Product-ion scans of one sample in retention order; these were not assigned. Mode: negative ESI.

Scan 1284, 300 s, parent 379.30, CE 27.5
<pre>
'361.28' '78'
'143.06' '100'
</pre>

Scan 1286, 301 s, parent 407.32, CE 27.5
<pre>
'389.28' '6'
'371.30' '13'
'354.32' '4'
'353.24' '17'
'346.38' '20'
'345.31' '100'
'344.20' '19'
'343.24' '73'
'341.36' '3'
'328.40' '3'
'327.25' '11'
'325.23' '6'
'289.16' '12'
'251.20' '5'
</pre>

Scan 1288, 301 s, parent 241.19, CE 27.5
<pre>
'224.95' '4'
'224.07' '18'
'223.15' '100'
'197.15' '19'
'157.02' '24'
'141.16' '9'
'140.26' '3'
'139.02' '6'
'82.93' '13'
</pre>

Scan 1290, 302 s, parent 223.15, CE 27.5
<pre>
'205.21' '6'
'195.15' '8'
'141.09' '100'
'123.97' '11'
'97.96' '4'
'96.09' '18'
</pre>

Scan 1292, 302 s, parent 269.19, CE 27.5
<pre>
'252.22' '10'
'251.15' '100'
'249.23' '3'
'225.24' '12'
'223.16' '10'
'221.41' '3'
'209.21' '12'
'181.15' '4'
'171.03' '15'
'169.10' '44'
'157.11' '7'
'155.04' '6'
</pre>

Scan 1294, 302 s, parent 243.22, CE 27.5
<pre>
'225.16' '14'
'223.13' '7'
'207.10' '8'
'199.13' '3'
'198.11' '8'
'197.09' '100'
'141.01' '13'
'85.08' '3'
</pre>

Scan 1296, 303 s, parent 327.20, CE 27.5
<pre>
'309.12' '23'
'308.39' '6'
'297.35' '6'
'296.20' '19'
'295.23' '100'
'283.26' '6'
'265.17' '59'
'251.32' '7'
'197.11' '4'
</pre>

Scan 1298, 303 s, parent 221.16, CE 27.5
<pre>
'203.02' '9'
'177.04' '100'
'123.05' '5'
</pre>

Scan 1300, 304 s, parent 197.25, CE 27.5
<pre>
'197.09' '100'
'181.11' '1'
'180.10' '2'
'179.09' '22'
'166.95' '1'
'165.01' '4'
'154.12' '1'
'153.23' '3'
</pre>

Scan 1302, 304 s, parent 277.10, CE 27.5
<pre>
'233.16' '100'
'205.19' '41'
</pre>

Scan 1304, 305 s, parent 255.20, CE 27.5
<pre>
'238.19' '5'
'237.21' '40'
'211.22' '8'
'141.11' '100'
'112.89' '27'
'97.07' '4'
</pre>

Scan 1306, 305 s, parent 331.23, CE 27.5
<pre>
'331.33' '5'
'314.29' '21'
'313.30' '100'
</pre>

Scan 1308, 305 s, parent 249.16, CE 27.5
<pre>
'206.12' '8'
'205.17' '100'
</pre>

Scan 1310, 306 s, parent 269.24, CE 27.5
<pre>
'269.28' '5'
'252.27' '6'
'251.23' '70'
'250.37' '6'
'226.18' '12'
'225.13' '100'
'223.10' '7'
'205.16' '11'
'197.14' '3'
'155.04' '4'
'142.98' '96'
'141.04' '22'
'125.09' '20'
'96.97' '4'
</pre>

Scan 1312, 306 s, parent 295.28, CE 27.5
<pre>
'278.24' '10'
'277.18' '100'
'251.21' '4'
'188.91' '4'
'186.17' '5'
'185.03' '68'
'183.11' '8'
</pre>

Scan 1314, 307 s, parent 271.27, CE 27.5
<pre>
'271.30' '4'
'269.21' '3'
'254.26' '18'
'253.21' '100'
'226.17' '11'
'225.16' '50'
'141.07' '8'
'113.02' '5'
</pre>

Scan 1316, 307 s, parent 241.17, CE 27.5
<pre>
'141.04' '100'
</pre>

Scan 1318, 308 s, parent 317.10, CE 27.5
<pre>
'273.07' '100'
</pre>

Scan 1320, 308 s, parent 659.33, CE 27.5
<pre>
'567.22' '15'
'566.26' '12'
'565.28' '4'
'506.36' '6'
'505.25' '24'
'487.22' '7'
'483.39' '5'
'482.33' '23'
'481.28' '8'
'432.29' '19'
'431.22' '100'
'329.03' '12'
'307.12' '6'
'245.03' '13'
</pre>

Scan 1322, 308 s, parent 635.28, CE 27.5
<pre>
'543.33' '12'
'482.24' '5'
'481.17' '26'
'463.20' '8'
'408.21' '14'
'407.24' '100'
'307.07' '7'
'245.18' '6'
</pre>

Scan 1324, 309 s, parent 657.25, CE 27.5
<pre>
'566.24' '9'
'565.23' '55'
'482.40' '24'
'481.24' '100'
'403.04' '6'
'381.19' '5'
'329.93' '3'
'328.95' '52'
'253.28' '12'
'245.12' '37'
</pre>

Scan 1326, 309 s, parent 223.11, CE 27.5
<pre>
'223.27' '44'
'205.19' '100'
'202.85' '3'
</pre>

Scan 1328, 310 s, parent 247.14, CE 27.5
<pre>
'229.22' '5'
'203.11' '100'
'149.04' '8'
</pre>

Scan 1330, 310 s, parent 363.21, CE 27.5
<pre>
'348.48' '27'
'345.15' '55'
'344.42' '100'
'343.24' '33'
'327.10' '45'
'319.57' '20'
'306.07' '82'
'294.93' '47'
'289.34' '22'
'283.40' '21'
'269.16' '62'
'262.40' '49'
'251.94' '14'
'192.90' '47'
</pre>

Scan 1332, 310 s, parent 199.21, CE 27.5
<pre>
'199.10' '100'
'181.11' '1'
</pre>

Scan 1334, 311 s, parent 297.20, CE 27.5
<pre>
'280.20' '5'
'279.14' '45'
'186.02' '4'
'185.07' '100'
'169.03' '3'
</pre>

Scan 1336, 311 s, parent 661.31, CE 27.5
<pre>
'569.26' '11'
'508.32' '7'
'507.33' '24'
'489.32' '9'
'434.30' '18'
'433.27' '100'
'307.04' '8'
'244.94' '8'
</pre>

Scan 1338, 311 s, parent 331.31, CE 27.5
<pre>
'314.30' '14'
'313.32' '100'
</pre>

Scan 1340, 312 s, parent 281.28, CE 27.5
<pre>
'281.20' '63'
'264.13' '18'
'263.08' '100'
'254.08' '5'
'251.14' '4'
'247.10' '26'
'238.06' '6'
'237.09' '20'
'236.33' '13'
'224.12' '5'
'209.12' '6'
'206.94' '13'
'203.27' '8'
'162.97' '6'
</pre>

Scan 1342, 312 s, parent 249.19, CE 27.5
<pre>
'231.10' '16'
'205.10' '100'
'151.06' '6'
</pre>

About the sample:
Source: Rattus norvegicus
Instrument: Thermo Q Exactive Orbitrap
Preparation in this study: Brain hemisphere flash frozen in liquid nitrogen; reversed phase ACE Excel 2 C18-PFP column (100 x 2.1 mm, 2 um); Thermo Q Exactive Orbitrap, positive and negative modes.
This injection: method: negative mode, reversed phase C18-PFP; material: brain tissue; chromatography: Reversed phase; ACE Excel 2 C18-PFP (100 x 2.1mm, 2um)
Title: Cocaine administration and withdrawal
